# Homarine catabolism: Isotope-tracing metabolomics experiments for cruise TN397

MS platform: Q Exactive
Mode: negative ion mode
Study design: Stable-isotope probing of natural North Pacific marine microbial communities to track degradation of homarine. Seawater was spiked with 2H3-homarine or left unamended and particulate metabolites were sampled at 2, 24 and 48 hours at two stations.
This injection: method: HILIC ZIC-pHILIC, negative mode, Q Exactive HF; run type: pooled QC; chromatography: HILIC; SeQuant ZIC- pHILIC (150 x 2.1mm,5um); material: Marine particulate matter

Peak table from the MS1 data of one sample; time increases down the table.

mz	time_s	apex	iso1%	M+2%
96.056	900	2.3e5	-	-
184.062	900	1.4e5	-	-
100.003	900	1.4e5	-	-
213.073	900	1.3e5	-	-
73.016	901	3.0e5	-	-
154.965	901	1.8e5	-	-
61.027	901	1.4e5	-	-
112.039	901	1.3e5	-	-
165.078	901	1.2e5	-	-
283.265	901	1.2e5	-	-
73.028	902	2.6e5	-	-
228.089	904	7.9e4	-	-
115.006	904	7.5e4	-	-
159.067	905	3.9e5	-	-
176.082	905	7.4e4	-	-
110.035	906	5.1e5	-	-
61.004	906	1.4e5	-	-
156.056	906	1.1e5	-	-
146.054	906	8.6e4	-	-
123.030	906	6.3e4	-	-
61.222	906	5.1e4	-	-
88.987	907	5.4e5	-	-
191.019	907	1.6e5	-	-
184.976	907	1.0e5	-	-
225.089	907	7.4e4	-	-
180.077	907	5.4e4	-	-
239.106	907	4.3e4	-	-
107.037	908	1.1e5	-	-
117.020	908	1.0e5	-	-
141.030	908	7.5e4	-	-
117.045	908	7.1e4	-	-
336.834	908	5.7e4	-	-
102.055	908	5.6e4	-	-
177.041	908	5.2e4	-	-
134.054	908	4.7e4	-	-
139.062	908	4.6e4	-	-
256.877	909	6.1e4	-	-
110.037	909	5.6e4	-	-
119.048	909	5.0e4	-	-
132.030	909	4.7e4	-	-
